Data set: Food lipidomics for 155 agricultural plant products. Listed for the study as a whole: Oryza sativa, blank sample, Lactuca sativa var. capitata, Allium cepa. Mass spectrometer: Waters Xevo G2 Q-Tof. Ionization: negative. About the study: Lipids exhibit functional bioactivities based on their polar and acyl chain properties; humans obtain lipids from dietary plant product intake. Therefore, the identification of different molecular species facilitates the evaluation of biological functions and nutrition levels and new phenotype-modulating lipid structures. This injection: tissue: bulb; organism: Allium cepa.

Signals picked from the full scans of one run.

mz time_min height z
360.2686 1.29 2.3e2 -
463.0951 1.30 5.7e2 1
255.8197 1.30 3.7e2 -
144.8824 1.30 3.1e2 -
187.8657 1.30 4.9e2 -
134.8695 1.31 2.9e2 -
320.7187 1.31 2.3e2 -
322.7172 1.31 3.1e2 -
257.8170 1.31 4.2e2 -
206.9743 1.31 3.4e2 -
341.0432 1.31 2.8e2 -
134.0369 1.31 1.8e2 -
143.8610 1.32 1.8e2 -
130.0393 1.33 2.0e2 -
127.8729 1.33 1.8e2 -
263.8878 1.35 3.5e2 -
322.7216 1.35 3.3e2 -
161.0114 1.35 2.6e2 -
132.8689 1.35 2.9e2 -
137.0091 1.35 2.2e2 -
109.0399 1.36 6.7e2 -
189.8573 1.36 2.0e2 -
158.9753 1.36 4.0e2 -
320.7232 1.37 2.5e2 -
167.8790 1.38 5.2e2 -
161.0090 1.38 3.1e2 -
295.0443 1.38 2.9e2 -
306.9379 1.38 2.0e2 -
146.9371 1.38 1.8e2 -
162.8409 1.38 3.6e2 -
341.0487 1.38 3.4e2 -
160.8423 1.39 3.5e2 -
463.0831 1.39 2.8e2 -
341.0411 1.39 2.2e2 -
255.8198 1.40 5.2e2 -
210.9520 1.40 6.0e2 -
261.8916 1.40 4.5e2 -
158.9771 1.40 3.0e2 -
144.9230 1.40 1.9e2 -
669.4525 1.40 4.6e2 -
195.8130 1.40 4.2e2 -
252.9954 1.41 2.6e2 -
199.8043 1.42 3.4e2 -
134.8655 1.42 2.7e2 -
263.8931 1.42 2.9e2 -
162.8367 1.42 2.5e2 -
322.7183 1.43 3.0e2 -
210.9554 1.44 4.7e2 -
141.8715 1.44 2.9e2 -
293.1790 1.44 3.8e2 -
263.8872 1.44 2.3e2 -
210.9417 1.45 5.5e2 -
199.8102 1.45 2.7e2 -
463.0876 1.45 3.0e2 -
223.8399 1.45 2.9e2 -
168.9286 1.46 4.7e2 -
194.0738 1.46 3.1e2 -
297.8692 1.46 3.1e2 -
148.0514 1.46 2.6e2 -
158.9973 1.46 2.6e2 -
320.7226 1.46 3.9e2 -
303.9406 1.47 3.0e2 -
180.9170 1.47 2.1e2 -
178.9762 1.47 2.0e2 -
101.9324 1.48 4.2e2 -
341.0559 1.48 2.5e2 -
210.9492 1.48 5.0e2 -
162.8402 1.48 3.8e2 -
144.8818 1.48 2.6e2 -
259.8161 1.48 2.3e2 -
257.8157 1.49 3.2e2 -
199.8038 1.49 3.0e2 -
671.4756 1.49 2.3e2 -
127.0219 1.49 2.3e2 -
106.0383 1.49 1.8e2 -
194.0830 1.49 1.8e2 -
362.2926 1.49 4.7e2 -
158.9931 1.49 4.5e2 -
125.8727 1.49 2.1e2 -
160.8441 1.50 5.0e2 -
463.0932 1.50 4.5e2 -
158.9748 1.50 4.1e2 -
142.8823 1.50 2.0e2 -
195.8136 1.50 4.9e2 -
252.9949 1.50 3.0e2 -
168.9290 1.51 3.4e2 -
137.0078 1.52 4.2e2 -
192.9809 1.52 4.0e2 -
223.8342 1.52 2.4e2 -
257.8212 1.52 4.3e2 -
144.8822 1.53 5.9e2 -
325.1867 1.53 4.6e2 -
162.8461 1.53 3.5e2 -
194.0846 1.53 2.4e2 -
142.8824 1.53 2.4e2 -
161.0116 1.54 6.2e2 -
195.8098 1.54 4.4e2 -
322.7105 1.54 4.0e2 -
303.9413 1.54 2.0e2 -
263.8888 1.54 3.8e2 -
148.0521 1.54 1.9e2 -
195.8132 1.55 4.8e2 -
125.8757 1.55 3.8e2 -
137.0343 1.55 2.6e2 -
299.8694 1.55 2.3e2 -
144.8783 1.56 3.1e2 -
257.8141 1.56 4.8e2 -
146.9364 1.56 3.7e2 -
255.8232 1.56 5.2e2 -
695.4663 1.56 2.1e2 -
192.9845 1.57 4.3e2 -
106.0409 1.58 3.8e2 -
463.0942 1.58 6.5e2 -
161.0106 1.58 4.7e2 -
263.8843 1.59 4.5e2 -
162.8403 1.59 3.7e2 -
123.0566 1.59 2.7e2 -
206.9723 1.59 2.2e2 -
226.9006 1.59 2.1e2 -
691.4318 1.59 2.7e2 -
671.4595 1.60 5.0e2 -
261.8932 1.60 6.3e2 -
255.8247 1.60 4.7e2 -
158.9792 1.60 4.0e2 -
303.9409 1.60 2.5e2 -
187.8625 1.60 2.5e2 -
169.8767 1.60 2.0e2 -
174.9578 1.61 3.5e2 -
167.8807 1.61 3.2e2 -
303.9341 1.61 1.8e2 -
322.7135 1.61 4.3e2 -
341.9158 1.61 2.9e2 -
341.0505 1.61 2.3e2 -
666.0598 1.62 4.8e2 -
160.8401 1.62 3.4e2 -
168.9297 1.62 1.9e2 -
197.8088 1.63 6.5e2 -
305.9343 1.63 5.9e2 -
253.0032 1.63 2.0e2 -
142.8815 1.63 3.4e2 -
199.8088 1.63 3.2e2 -
322.7174 1.63 2.9e2 -
669.4539 1.64 6.2e2 -
160.8431 1.64 5.8e2 -
124.0475 1.65 2.3e2 -
691.4490 1.65 2.1e2 -
320.7088 1.65 2.7e2 -
137.0039 1.66 3.4e2 -
263.8864 1.66 3.3e2 -
252.9894 1.66 2.0e2 -
206.9700 1.66 1.8e2 -
666.0495 1.67 3.0e2 -
174.9546 1.67 2.8e2 -
386.2933 1.67 2.2e2 -
259.8136 1.69 5.3e2 -
162.8393 1.69 3.5e2 -
148.0526 1.69 2.9e2 -
195.8108 1.70 5.1e2 -
399.9228 1.70 1.8e2 -
144.8812 1.71 4.3e2 -
223.8406 1.71 3.6e2 -
303.9414 1.71 3.1e2 -
671.4721 1.72 3.4e2 -
463.0852 1.72 2.5e2 -
164.8359 1.72 2.0e2 -
564.3392 1.72 6.3e2 -
263.8889 1.72 5.1e2 -
199.8058 1.72 4.7e2 -
125.8698 1.73 3.7e2 -
109.0386 1.73 5.8e2 -
322.7203 1.73 5.6e2 -
691.4345 1.73 2.2e2 -
199.8006 1.74 2.3e2 -
142.8821 1.74 2.2e2 -
320.7166 1.75 4.0e2 -
162.8402 1.75 3.2e2 -
693.4546 1.75 2.6e2 -
136.0517 1.75 2.5e2 -
259.8206 1.75 3.1e2 -
255.8227 1.76 5.2e2 -
669.4455 1.76 6.1e2 -
167.8753 1.76 4.1e2 -
339.2006 1.76 2.8e2 -
341.0457 1.76 2.3e2 -
303.9366 1.77 3.5e2 -
597.3140 1.78 3.2e2 -
182.8352 1.79 3.1e2 -
200.8969 1.79 2.6e2 -
142.8798 1.80 2.5e2 -
223.8446 1.80 2.0e2 -
297.8688 1.80 2.0e2 -
206.9710 1.81 2.9e2 -
263.8918 1.82 3.9e2 -
223.8375 1.83 2.4e2 -
503.3206 1.83 6.1e2 -
341.9176 1.84 2.1e2 -
106.0410 1.84 3.6e2 -
162.8407 1.85 4.1e2 -
146.9351 1.85 2.7e2 -
109.0414 1.86 5.6e2 -
